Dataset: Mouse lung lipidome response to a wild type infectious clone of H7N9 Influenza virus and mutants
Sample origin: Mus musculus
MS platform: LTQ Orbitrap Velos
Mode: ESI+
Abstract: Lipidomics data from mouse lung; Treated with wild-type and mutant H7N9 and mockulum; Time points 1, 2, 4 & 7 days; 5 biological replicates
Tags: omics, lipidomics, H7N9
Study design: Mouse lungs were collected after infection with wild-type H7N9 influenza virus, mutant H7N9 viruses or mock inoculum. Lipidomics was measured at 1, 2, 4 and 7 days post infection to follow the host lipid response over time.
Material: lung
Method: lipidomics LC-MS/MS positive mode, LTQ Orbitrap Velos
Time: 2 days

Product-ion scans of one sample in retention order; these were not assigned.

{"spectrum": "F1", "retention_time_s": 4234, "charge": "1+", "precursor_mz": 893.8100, "mz": [575.6461, 576.6472, 577.5815, 578.5454, 592.6469, 593.5784, 594.5675, 595.4954, 601.5006, 602.6411, 611.5027, 619.5636, 620.5688, 621.6046, 622.6418, 623.7074, 840.8923, 858.8939, 875.7183, 876.8986], "intensity": [3, 5, 22, 48, 6, 28, 59, 2, 6, 16, 3, 54, 100, 5, 2, 3, 2, 26, 6, 36]}

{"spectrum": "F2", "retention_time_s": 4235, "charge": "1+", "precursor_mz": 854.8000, "mz": [551.6595, 552.6276, 553.5707, 554.5732, 555.6255, 573.5095, 577.5669, 578.5710, 579.5822, 580.6179, 581.5797, 582.5465, 598.5630, 599.5323, 608.6959, 609.7702, 836.8754, 837.9594], "intensity": [5, 15, 31, 42, 21, 9, 6, 26, 70, 100, 69, 3, 4, 24, 2, 3, 3, 11]}

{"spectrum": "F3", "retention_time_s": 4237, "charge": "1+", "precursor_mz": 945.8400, "mz": [314.2713, 535.5352, 577.5864, 578.6331, 603.6304, 604.8182, 618.6827, 644.5945, 649.6469, 658.6343, 661.5586, 663.7181, 680.8656, 681.6251, 688.7539, 689.7563, 745.7218, 886.6072, 903.8455, 909.9546, 927.8805, 929.1073], "intensity": [13, 13, 46, 77, 31, 23, 40, 15, 13, 12, 33, 34, 18, 16, 29, 55, 17, 33, 29, 29, 100, 21]}

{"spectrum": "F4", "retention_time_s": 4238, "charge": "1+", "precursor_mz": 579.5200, "mz": [123.0939, 135.0622, 136.0590, 137.0864, 149.0983, 151.1009, 165.1178, 221.2290, 239.2325, 240.2278, 241.2015, 247.2188, 248.2319, 265.2464, 266.2348, 267.2336, 313.2893, 314.2824, 321.2919, 322.2881, 504.5417, 505.5356], "intensity": [8, 13, 6, 9, 8, 9, 7, 5, 55, 43, 6, 22, 23, 91, 100, 18, 10, 11, 13, 20, 17, 6]}

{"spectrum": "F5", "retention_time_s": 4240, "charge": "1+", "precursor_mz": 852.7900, "mz": [550.6370, 551.6201, 552.6158, 553.6102, 577.6438, 578.6455, 579.6024, 580.5643, 581.6170, 606.7711, 607.6633, 835.8245], "intensity": [5, 15, 34, 33, 23, 83, 100, 4, 2, 2, 3, 10]}

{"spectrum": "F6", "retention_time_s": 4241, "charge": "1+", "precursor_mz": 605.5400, "mz": [135.1470, 136.1588, 149.1755, 150.1802, 151.1666, 163.2005, 165.1846, 247.3068, 248.2776, 265.3166, 266.2853, 267.2848, 321.3351, 322.3248, 323.3229, 339.3413, 340.3398, 341.3344, 512.6029, 530.6058, 531.5753, 548.6211], "intensity": [12, 5, 10, 4, 5, 6, 5, 27, 22, 100, 84, 14, 14, 16, 5, 17, 22, 7, 4, 24, 8, 5]}

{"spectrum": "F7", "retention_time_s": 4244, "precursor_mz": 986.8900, "mz": [441.4664, 480.2103, 577.6050, 578.5254, 579.5710, 603.5594, 604.5786, 605.5202, 644.6621, 645.7541, 703.7844, 704.6948, 707.4027, 926.8710, 928.0590, 941.9712, 944.8992, 951.0294, 952.1600, 968.1729, 969.1112, 969.8544], "intensity": [8, 8, 37, 17, 13, 43, 69, 21, 19, 9, 15, 13, 9, 31, 16, 25, 8, 28, 14, 10, 100, 16]}

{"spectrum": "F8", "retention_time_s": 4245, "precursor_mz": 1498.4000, "mz": [322.9804, 341.1109, 355.0486, 429.1085, 503.1412, 651.0001, 881.5511, 896.8395, 1184.9713, 1382.4645, 1399.6129, 1464.8943, 1481.4380], "intensity": [6, 45, 58, 100, 50, 18, 17, 7, 5, 7, 20, 12, 10]}

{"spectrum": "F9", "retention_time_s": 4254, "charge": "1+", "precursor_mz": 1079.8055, "mz": [279.1626, 529.4250, 604.9240, 713.5261, 793.7515, 914.7885, 965.1396, 981.0504, 999.0674, 1002.1265, 1018.2072, 1020.2062, 1022.0883, 1023.7772, 1037.2744, 1043.1870, 1044.3160, 1050.0690, 1052.4106, 1061.2046, 1062.2014, 1063.1106], "intensity": [4, 4, 5, 4, 7, 4, 7, 4, 4, 4, 5, 10, 19, 4, 10, 8, 9, 5, 4, 45, 100, 11]}

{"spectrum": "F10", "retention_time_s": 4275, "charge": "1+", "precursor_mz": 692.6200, "mz": [369.3333, 370.3814, 371.3597, 505.4332, 549.7435, 557.5040, 575.3120, 577.6986, 593.4215, 630.5672, 632.4427, 633.6080, 634.6094, 639.6656, 641.6460, 647.5433, 656.7354, 657.6685, 673.7474, 674.7458, 675.6710, 676.6678], "intensity": [37, 100, 72, 3, 3, 6, 5, 4, 3, 3, 8, 4, 3, 6, 3, 7, 5, 10, 8, 41, 81, 3]}

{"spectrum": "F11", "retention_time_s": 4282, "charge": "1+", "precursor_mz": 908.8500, "mz": [579.6567, 580.6931, 581.6077, 599.6899, 603.7695, 604.6246, 605.6349, 606.6367, 607.6377, 608.7102, 609.6318, 623.7181, 625.6051, 626.7021, 627.6277, 632.6882, 633.7388, 634.7319, 635.7266, 653.6871, 891.0322, 891.9093], "intensity": [8, 14, 12, 4, 4, 13, 47, 76, 100, 97, 66, 5, 28, 5, 28, 4, 6, 15, 12, 3, 6, 29]}

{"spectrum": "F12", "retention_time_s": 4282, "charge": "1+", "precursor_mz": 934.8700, "mz": [311.3659, 604.6582, 605.6630, 606.6245, 607.6581, 619.7170, 628.7101, 629.7758, 630.7534, 632.8395, 633.6798, 634.6909, 635.6637, 649.7134, 650.6780, 651.7758, 652.7900, 653.8281, 881.9928, 899.9924, 916.8594, 918.0181], "intensity": [9, 19, 53, 54, 20, 16, 14, 11, 31, 25, 80, 72, 44, 36, 100, 8, 16, 12, 7, 19, 31, 62]}

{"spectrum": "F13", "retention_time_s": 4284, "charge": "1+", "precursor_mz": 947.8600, "mz": [602.5560, 603.7227, 604.6564, 605.8717, 606.7380, 617.8015, 618.5776, 632.8541, 649.6503, 662.7864, 665.6263, 667.5742, 691.6559, 813.6737, 867.1102, 888.0315, 888.9686, 912.8040, 929.9077, 930.7847, 932.6670, 939.1536], "intensity": [44, 25, 34, 23, 71, 17, 27, 25, 21, 18, 46, 20, 15, 21, 21, 17, 22, 18, 100, 34, 16, 19]}

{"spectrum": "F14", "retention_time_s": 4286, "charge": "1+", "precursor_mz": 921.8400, "mz": [575.8318, 576.6992, 578.5904, 583.6216, 594.6692, 601.7502, 604.8708, 605.7057, 606.7296, 619.6542, 620.5651, 621.6606, 622.6832, 623.7415, 625.6779, 637.5773, 639.7871, 641.6431, 648.8108, 665.4900, 903.9115, 904.9546], "intensity": [17, 20, 22, 11, 20, 11, 15, 12, 34, 30, 100, 39, 57, 30, 16, 18, 32, 22, 11, 14, 58, 35]}

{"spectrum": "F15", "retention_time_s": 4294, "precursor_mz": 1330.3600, "mz": [339.3232, 446.5014, 520.5320, 547.4458, 575.4998, 605.8840, 747.6200, 929.6985, 1041.4596, 1050.0542, 1073.8749, 1077.5497, 1119.9380, 1133.4493, 1149.6980, 1211.5868, 1270.1050, 1271.5623, 1272.6128, 1286.5016, 1300.3196, 1312.4524], "intensity": [17, 12, 22, 36, 28, 14, 11, 11, 35, 19, 26, 18, 13, 27, 39, 18, 33, 18, 9, 14, 13, 100]}

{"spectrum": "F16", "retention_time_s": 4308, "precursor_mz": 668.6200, "mz": [283.3002, 311.2858, 365.3875, 369.3023, 370.3123, 371.3420, 494.4268, 523.4571, 549.6958, 567.4704, 569.4312, 587.5148, 594.4948, 605.5328, 610.2521, 623.4138, 633.5680, 650.5923, 651.6951], "intensity": [5, 9, 3, 42, 100, 68, 2, 3, 3, 3, 3, 5, 3, 11, 10, 10, 6, 33, 21]}

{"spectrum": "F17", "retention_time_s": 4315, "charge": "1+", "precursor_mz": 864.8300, "mz": [537.5450, 551.5496, 563.5443, 564.5742, 565.6156, 567.7217, 577.5549, 578.5303, 579.5151, 589.9248, 590.8427, 591.5640, 592.6259, 593.5942, 605.6083, 805.6117, 819.8552, 828.6824, 829.7717, 845.9843, 846.9918, 847.9451], "intensity": [44, 13, 100, 21, 70, 4, 68, 7, 9, 5, 21, 92, 4, 8, 14, 6, 6, 4, 8, 3, 11, 37]}

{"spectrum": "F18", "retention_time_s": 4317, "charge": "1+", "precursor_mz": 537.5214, "mz": [113.1148, 123.0505, 127.1288, 141.1411, 155.1544, 169.1240, 183.2124, 225.2699, 239.2297, 263.3175, 281.1792, 282.0158, 297.2817, 477.5564, 479.4299, 481.3697, 501.5724, 504.1572, 505.2177, 519.5413, 520.1934, 521.2429], "intensity": [5, 2, 7, 7, 8, 8, 3, 17, 7, 14, 51, 16, 11, 4, 3, 3, 3, 35, 4, 33, 100, 5]}

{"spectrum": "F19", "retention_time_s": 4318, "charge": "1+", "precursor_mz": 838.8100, "mz": [184.0785, 537.5846, 538.6380, 539.6332, 551.6066, 552.5126, 553.6323, 563.6312, 564.6138, 565.5945, 579.5771, 593.7029, 633.4816, 653.6228, 761.5791, 778.6616, 779.6890, 780.7517, 791.5950, 803.7679, 820.8528, 821.8898], "intensity": [4, 25, 18, 19, 27, 3, 4, 10, 25, 82, 16, 5, 4, 57, 14, 33, 100, 13, 21, 5, 26, 44]}

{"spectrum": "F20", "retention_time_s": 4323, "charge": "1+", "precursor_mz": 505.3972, "mz": [157.0126, 193.2130, 263.3036, 281.1426, 282.0969, 283.0638, 391.3665, 405.4497, 417.2605, 418.4307, 427.4108, 429.4494, 431.3806, 445.4975, 447.3833, 459.7089, 460.3766, 469.4518, 487.3948, 488.3642, 489.2332, 497.0947], "intensity": [3, 4, 4, 6, 3, 9, 3, 3, 7, 3, 3, 9, 5, 11, 11, 4, 15, 8, 100, 18, 3, 9]}

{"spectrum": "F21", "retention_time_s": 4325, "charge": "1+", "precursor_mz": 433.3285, "mz": [85.0856, 99.1060, 127.0914, 141.1071, 149.0001, 209.0217, 210.9884, 275.1094, 289.1067, 293.1758, 307.2173, 319.0333, 320.9476, 321.9482, 322.9516, 373.3694, 375.4230, 414.4565, 415.4672, 416.3633], "intensity": [33, 16, 63, 72, 20, 2, 3, 97, 100, 32, 27, 5, 30, 3, 17, 3, 3, 5, 15, 6]}

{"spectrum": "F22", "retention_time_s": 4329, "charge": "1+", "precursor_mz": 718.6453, "mz": [100.1116, 124.9986, 184.0724, 186.0926, 195.0315, 202.1619, 221.9568, 241.8535, 257.9684, 375.7079, 381.0226, 496.8825], "intensity": [7, 3, 100, 2, 3, 2, 3, 2, 2, 2, 3, 2]}

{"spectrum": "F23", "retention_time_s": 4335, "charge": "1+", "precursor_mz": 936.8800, "mz": [575.6267, 579.6108, 581.6799, 605.6332, 606.6525, 607.6272, 608.6344, 609.6656, 621.6749, 632.7627, 633.7408, 634.6995, 635.6780, 636.7015, 637.6560, 638.8066, 655.7694, 661.7744, 662.7734, 663.6730, 918.8379, 919.9751], "intensity": [7, 12, 10, 30, 49, 68, 52, 35, 13, 16, 45, 92, 100, 82, 95, 9, 7, 12, 17, 24, 30, 94]}

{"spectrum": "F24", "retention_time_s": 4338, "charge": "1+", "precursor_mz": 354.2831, "mz": [103.0930, 175.0759, 337.2612], "intensity": [100, 71, 29]}

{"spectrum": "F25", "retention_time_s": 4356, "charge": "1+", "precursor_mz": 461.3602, "mz": [99.1274, 113.1068, 141.0870, 148.9626, 155.1094, 167.0248, 289.1198, 303.0999, 303.9662, 307.2160, 321.2255, 387.2881, 405.2462, 415.7016, 442.5012, 443.3192, 444.2239], "intensity": [29, 5, 64, 9, 53, 5, 100, 79, 2, 39, 33, 3, 4, 3, 3, 18, 3]}

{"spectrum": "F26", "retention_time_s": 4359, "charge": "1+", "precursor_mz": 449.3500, "mz": [99.0879, 100.1035, 141.0934, 142.0915, 143.0814, 149.0887, 150.0888, 289.3034, 290.2495, 291.1740, 307.3072, 308.2414, 309.2136, 361.4063, 389.4071, 391.3319, 403.4380, 413.3507, 430.5299, 431.4038, 432.2531, 433.2142], "intensity": [31, 15, 85, 70, 15, 6, 4, 39, 94, 100, 7, 25, 38, 4, 10, 12, 5, 11, 9, 73, 13, 6]}

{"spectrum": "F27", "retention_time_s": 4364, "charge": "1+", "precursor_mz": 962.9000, "mz": [577.5915, 578.5742, 579.5758, 603.5764, 604.6035, 605.6067, 606.5948, 607.6353, 632.6443, 633.6379, 634.6744, 635.6727, 660.6681, 661.6936, 662.6918, 663.6779, 664.4822, 687.7277, 688.6736, 689.7064, 927.9076, 945.9570], "intensity": [23, 60, 51, 6, 19, 24, 24, 23, 7, 11, 14, 14, 25, 51, 91, 100, 6, 12, 53, 75, 6, 75]}

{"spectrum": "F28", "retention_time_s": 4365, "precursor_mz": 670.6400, "mz": [311.3463, 369.3684, 370.4179, 371.3784, 397.4579, 414.3094, 523.5057, 535.5197, 571.4373, 573.6248, 577.6614, 589.6001, 593.7350, 607.6248, 610.5381, 611.9071, 612.6877, 625.5387, 634.6136, 635.5737, 652.5966, 653.6493], "intensity": [8, 14, 21, 20, 8, 8, 13, 7, 9, 16, 7, 16, 8, 10, 16, 12, 16, 19, 9, 10, 100, 69]}

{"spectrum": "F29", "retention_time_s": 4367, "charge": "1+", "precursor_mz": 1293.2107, "mz": [537.0187, 871.7717, 899.5342, 1010.8964, 1012.8624, 1040.1411, 1042.0229, 1042.9357, 1081.9263, 1136.3712, 1179.4840, 1197.2031, 1230.1522, 1234.3326, 1238.3846, 1239.1418, 1250.3708, 1258.4678, 1262.4058, 1271.3049, 1276.4490, 1277.2926], "intensity": [15, 14, 13, 16, 24, 19, 57, 14, 19, 28, 13, 13, 23, 61, 14, 15, 15, 33, 20, 14, 100, 39]}

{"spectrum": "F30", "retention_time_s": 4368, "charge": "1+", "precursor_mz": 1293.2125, "mz": [826.8534, 907.8746, 932.0245, 1033.2722, 1037.7379, 1040.8651, 1041.8533, 1044.8885, 1082.1216, 1134.8770, 1176.2109, 1185.2976, 1205.4783, 1219.5317, 1233.5732, 1237.5864, 1238.2057, 1250.1388, 1262.9814, 1275.2598, 1276.3774, 1277.1490], "intensity": [6, 7, 9, 9, 12, 7, 63, 11, 8, 9, 6, 7, 11, 9, 25, 6, 10, 6, 6, 100, 17, 6]}

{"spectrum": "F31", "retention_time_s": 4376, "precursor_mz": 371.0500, "mz": [135.0517, 147.0365, 161.0771, 162.0782, 176.1516, 189.1191, 190.1643, 203.1408, 204.2124, 220.2178, 233.2310, 234.1569, 243.2493, 244.1672, 258.2209, 259.1264, 260.1674, 274.2869, 288.2336, 329.0512, 353.1241, 355.1557], "intensity": [25, 26, 38, 29, 23, 23, 23, 27, 25, 21, 24, 36, 25, 60, 38, 65, 44, 25, 50, 100, 32, 27]}

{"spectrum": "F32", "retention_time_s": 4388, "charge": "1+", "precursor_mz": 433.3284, "mz": [85.0849, 99.0752, 127.0343, 141.0601, 148.9801, 166.9502, 210.9388, 275.0782, 287.9004, 289.1005, 293.1417, 307.1964, 318.9489, 320.8803, 321.9391, 322.9764, 373.3930, 375.3884, 397.4492, 414.4872, 415.3427, 416.3586], "intensity": [29, 15, 57, 58, 18, 3, 3, 100, 4, 89, 27, 21, 3, 27, 2, 19, 3, 3, 2, 4, 16, 3]}

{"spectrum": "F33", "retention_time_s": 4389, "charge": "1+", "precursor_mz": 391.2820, "mz": [113.0692, 148.9653, 166.9759, 233.0550, 260.9776, 279.1043, 373.3027, 374.2969], "intensity": [34, 99, 22, 3, 19, 100, 11, 2]}

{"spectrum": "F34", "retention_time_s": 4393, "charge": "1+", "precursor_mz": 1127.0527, "mz": [271.2269, 285.2986, 327.2997, 415.4873, 619.7167, 681.7853, 749.9115, 755.9033, 885.9603, 939.8564, 954.0167, 980.9788, 1064.1996, 1067.0778, 1082.6106, 1090.9567, 1091.9906, 1095.2977, 1108.7083, 1109.3096, 1110.1350, 1110.8850], "intensity": [5, 5, 5, 6, 5, 9, 5, 9, 7, 6, 4, 6, 5, 8, 7, 6, 9, 4, 39, 29, 100, 4]}

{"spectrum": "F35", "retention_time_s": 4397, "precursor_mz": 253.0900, "mz": [95.0852, 100.1117, 108.9260, 109.1006, 116.9673, 121.1006, 123.0800, 123.1159, 126.9364, 132.9621, 149.1315, 150.9726, 168.9830, 177.1254, 193.0013, 193.1223, 195.0350, 195.1000, 211.0296, 211.1509, 217.1571, 235.1651], "intensity": [2, 8, 61, 4, 7, 3, 4, 3, 13, 18, 3, 5, 100, 3, 3, 2, 6, 3, 15, 3, 4, 4]}

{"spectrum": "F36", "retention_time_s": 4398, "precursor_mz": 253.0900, "mz": [123.0877, 151.0349, 153.1215, 169.0551, 175.1356, 177.0088, 179.1934, 193.0148, 195.0397, 197.0948, 207.1722, 210.9882, 217.1671, 225.2568, 235.1719, 236.1542], "intensity": [4, 2, 2, 9, 3, 2, 2, 15, 16, 4, 6, 100, 15, 3, 58, 4]}

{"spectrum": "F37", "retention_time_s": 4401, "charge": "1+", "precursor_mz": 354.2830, "mz": [103.0855, 175.0925, 337.2642], "intensity": [100, 71, 32]}

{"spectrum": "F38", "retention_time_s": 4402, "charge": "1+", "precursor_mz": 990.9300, "mz": [577.6389, 578.5470, 579.5529, 603.5919, 604.5909, 605.5750, 606.6007, 607.5837, 632.6748, 662.7538, 663.7666, 687.7484, 688.7027, 689.7106, 690.6915, 691.7190, 692.7026, 693.8212, 716.7637, 717.7156, 972.8940, 973.9592], "intensity": [6, 15, 9, 10, 34, 44, 26, 21, 4, 4, 5, 6, 22, 56, 79, 100, 5, 3, 10, 19, 5, 46]}

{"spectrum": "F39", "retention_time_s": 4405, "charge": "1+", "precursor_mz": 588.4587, "mz": [142.0163, 156.1586, 181.0474, 293.2987, 447.4286, 453.3509, 458.3087, 470.2875, 489.3941, 507.5180, 512.2711, 514.4596, 525.4257, 528.3672, 530.3461, 531.5438, 543.4758, 552.5089, 553.4296, 569.8696, 570.5031, 571.5585], "intensity": [40, 7, 6, 5, 12, 5, 6, 7, 10, 7, 7, 5, 12, 24, 19, 7, 12, 7, 9, 15, 100, 47]}

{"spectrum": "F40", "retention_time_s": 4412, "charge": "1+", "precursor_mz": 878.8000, "mz": [576.7438, 577.6471, 578.6119, 579.6130, 580.5989, 581.6508, 597.6263, 603.6332, 604.6450, 605.6343, 606.5891, 607.6740, 623.6364, 860.7839, 861.9086], "intensity": [6, 64, 76, 100, 7, 4, 4, 10, 40, 92, 4, 4, 3, 4, 25]}

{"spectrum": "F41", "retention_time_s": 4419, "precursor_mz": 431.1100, "mz": [98.9837, 100.1117, 149.0438, 165.0901, 208.9518, 210.9488, 316.9240, 318.9205, 320.9174, 343.0135, 361.0245], "intensity": [100, 4, 2, 2, 36, 17, 2, 3, 6, 4, 6]}

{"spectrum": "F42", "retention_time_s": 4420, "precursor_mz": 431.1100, "mz": [125.1582, 165.1702, 195.1185, 208.9611, 211.0070, 237.0662, 237.8215, 273.0913, 318.9234, 320.0178, 320.9499, 322.0538, 341.1101, 343.1539, 357.1827, 370.6738, 371.3105, 385.1248, 386.3545, 412.3702, 413.3403, 414.3329], "intensity": [3, 3, 5, 9, 5, 97, 5, 2, 55, 4, 100, 3, 4, 17, 3, 3, 4, 6, 3, 9, 28, 6]}

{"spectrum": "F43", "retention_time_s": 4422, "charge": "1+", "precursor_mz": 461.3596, "mz": [85.1022, 99.0741, 141.0997, 148.9632, 155.0761, 167.0426, 289.0907, 303.0945, 307.1567, 321.1908, 387.2513, 405.2746, 443.3292, 444.3175], "intensity": [30, 30, 67, 12, 51, 2, 100, 89, 42, 32, 2, 3, 20, 3]}

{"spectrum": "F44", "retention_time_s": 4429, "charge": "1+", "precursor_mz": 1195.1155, "mz": [339.3211, 341.3163, 353.3527, 395.4045, 409.3931, 477.5190, 549.6171, 681.8328, 749.8868, 763.8433, 781.8772, 817.9250, 885.8845, 892.0059, 986.0431, 1022.1079, 1027.9861, 1082.1965, 1096.1243, 1176.2533, 1177.5055, 1178.3022], "intensity": [3, 4, 4, 5, 3, 4, 4, 4, 6, 4, 3, 5, 4, 3, 4, 7, 4, 3, 6, 7, 16, 100]}

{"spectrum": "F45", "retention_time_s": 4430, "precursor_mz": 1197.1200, "mz": [436.5316, 492.5029, 532.5571, 546.5312, 614.6896, 653.8152, 668.7108, 750.9869, 818.9037, 941.0620, 955.0651, 1023.2186, 1030.1697, 1097.2584, 1098.2562, 1136.2384, 1137.3491, 1150.6061, 1161.2886, 1178.4137, 1179.3489, 1180.2216], "intensity": [5, 4, 5, 6, 5, 4, 6, 7, 7, 5, 5, 4, 5, 4, 5, 7, 10, 6, 7, 16, 97, 100]}

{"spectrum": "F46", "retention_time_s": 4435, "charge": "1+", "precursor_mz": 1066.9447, "mz": [689.8365, 717.9401, 719.8713, 730.6732, 745.8676, 765.9344, 869.8367, 955.0591, 965.4867, 968.9899, 983.2023, 997.4701, 1007.2184, 1009.2236, 1010.5405, 1023.0308, 1025.2441, 1031.0203, 1032.0197, 1048.2288, 1049.1683, 1050.1335], "intensity": [5, 6, 8, 5, 24, 5, 4, 6, 5, 5, 5, 5, 12, 12, 7, 7, 7, 19, 5, 22, 100, 45]}

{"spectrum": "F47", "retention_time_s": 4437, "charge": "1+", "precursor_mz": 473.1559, "mz": [103.0750, 116.9676, 134.9778, 195.0349, 237.0816, 361.1571, 417.2171], "intensity": [5, 21, 3, 100, 40, 3, 5]}

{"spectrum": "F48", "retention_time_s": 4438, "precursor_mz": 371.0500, "mz": [100.0864, 110.9959, 128.9870, 147.0957, 161.0805, 195.0246, 203.0552, 237.1725, 241.1222, 244.2122, 259.1980, 287.0330, 288.3244, 294.9798, 311.0884, 313.1573, 329.0268, 335.2977, 352.2741, 353.2177, 354.2851, 355.1400], "intensity": [4, 3, 12, 11, 4, 23, 3, 4, 13, 3, 40, 3, 4, 10, 10, 4, 100, 3, 10, 35, 5, 25]}

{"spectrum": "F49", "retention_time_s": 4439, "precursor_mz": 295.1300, "mz": [123.1653, 137.1729, 139.1265, 149.1051, 159.1405, 165.1612, 169.1437, 177.1466, 179.1717, 183.1673, 207.0727, 221.1169, 235.2253, 237.0797, 237.9775, 249.2147, 253.1757, 259.2362, 267.3160, 276.3051, 277.2152, 278.2058], "intensity": [9, 5, 3, 6, 3, 4, 3, 5, 6, 4, 7, 6, 13, 38, 4, 6, 6, 7, 4, 8, 100, 8]}

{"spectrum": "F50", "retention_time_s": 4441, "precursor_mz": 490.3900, "mz": [123.1586, 141.1186, 155.1805, 355.2678, 360.3117, 377.3023, 391.2669, 402.3228, 409.4544, 412.4580, 427.2868, 430.4136, 432.4910, 434.3031, 439.3279, 444.3508, 445.4285, 448.3907, 454.3768, 455.3472, 472.4481, 473.3539], "intensity": [13, 9, 7, 7, 9, 8, 97, 10, 16, 7, 23, 13, 25, 12, 11, 8, 53, 8, 21, 26, 100, 69]}

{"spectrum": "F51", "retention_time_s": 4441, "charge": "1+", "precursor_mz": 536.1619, "mz": [100.1117, 147.0646, 149.0441, 167.0545, 221.0831, 223.0622, 225.0413, 239.0937, 281.0498, 299.0603, 320.9182, 326.9643, 341.0162, 344.9745, 355.0674, 358.8438, 359.0263, 415.0345, 417.8557, 476.8674], "intensity": [14, 4, 53, 14, 12, 10, 4, 5, 67, 100, 3, 7, 11, 24, 2, 3, 15, 38, 10, 9]}

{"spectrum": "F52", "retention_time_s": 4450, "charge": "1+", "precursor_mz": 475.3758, "mz": [113.0897, 141.0084, 149.0688, 155.1003, 169.0444, 237.1045, 238.1288, 239.1055, 289.1188, 303.1298, 307.1763, 317.2177, 321.2408, 335.2515, 363.1653, 387.3987, 415.3598, 417.4598, 419.2571, 439.5322, 457.4275, 458.3727], "intensity": [9, 16, 6, 11, 10, 11, 18, 14, 19, 26, 9, 12, 9, 7, 11, 5, 8, 8, 100, 7, 51, 14]}

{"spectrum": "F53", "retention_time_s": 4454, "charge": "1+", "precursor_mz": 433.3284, "mz": [99.1377, 127.0705, 141.0993, 149.0088, 167.0892, 208.9736, 210.9706, 275.0963, 275.8776, 289.1397, 293.1799, 307.1838, 318.9674, 320.9514, 322.0179, 322.9729, 373.3111, 375.3775, 414.4079, 415.4480, 416.3412], "intensity": [16, 60, 67, 22, 3, 3, 3, 100, 3, 96, 24, 26, 5, 36, 3, 22, 3, 2, 3, 16, 4]}

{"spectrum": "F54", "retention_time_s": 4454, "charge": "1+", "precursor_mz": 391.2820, "mz": [71.1007, 113.1080, 148.9940, 166.9980, 233.1024, 259.9615, 261.0700, 279.1386, 279.9095, 373.3377], "intensity": [12, 29, 92, 23, 2, 2, 17, 100, 3, 12]}

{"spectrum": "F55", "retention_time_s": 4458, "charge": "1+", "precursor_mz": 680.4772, "mz": [533.5719, 563.6208, 568.4652, 599.5753, 604.5229, 606.4709, 608.6101, 617.6703, 619.5828, 620.4779, 622.4597, 623.6019, 624.4517, 635.5986, 644.5382, 645.6310, 662.5392, 663.6176], "intensity": [3, 4, 4, 3, 3, 8, 4, 5, 2, 5, 3, 6, 33, 4, 4, 5, 100, 20]}

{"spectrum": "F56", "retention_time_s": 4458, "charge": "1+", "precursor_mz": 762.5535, "mz": [100.1117, 124.9990, 184.0723, 185.0760, 495.2628, 551.3255, 607.3876, 663.4512], "intensity": [93, 2, 100, 4, 6, 12, 10, 2]}

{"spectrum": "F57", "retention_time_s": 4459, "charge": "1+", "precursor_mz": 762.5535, "mz": [184.0138, 577.6691, 607.5010, 663.5242, 664.5275, 702.6664, 727.7959, 743.7596, 744.7737, 745.8250], "intensity": [26, 5, 9, 100, 3, 4, 3, 3, 10, 11]}

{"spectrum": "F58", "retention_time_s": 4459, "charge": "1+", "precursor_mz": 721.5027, "mz": [100.1115, 184.0723, 185.0760, 196.9962, 338.9603, 505.2260, 507.9132, 661.4313], "intensity": [16, 100, 12, 6, 6, 5, 5, 7]}

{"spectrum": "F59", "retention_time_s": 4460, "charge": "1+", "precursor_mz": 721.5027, "mz": [184.0691, 335.1996, 477.4079, 533.4097, 535.4097, 537.4922, 559.5286, 561.4260, 589.3342, 591.3847, 605.5612, 645.4396, 647.4021, 656.7708, 660.8159, 661.5651, 662.4767, 663.5088, 664.6447, 675.6625, 703.5287, 704.6067], "intensity": [28, 7, 8, 6, 9, 8, 6, 7, 15, 9, 9, 6, 20, 6, 9, 62, 9, 10, 11, 7, 100, 31]}

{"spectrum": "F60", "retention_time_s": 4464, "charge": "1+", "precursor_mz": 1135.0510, "mz": [787.9016, 833.8401, 835.8082, 861.9944, 862.7756, 890.0858, 1116.6094, 1117.3541, 1118.2415], "intensity": [2, 62, 2, 100, 2, 17, 7, 16, 13]}
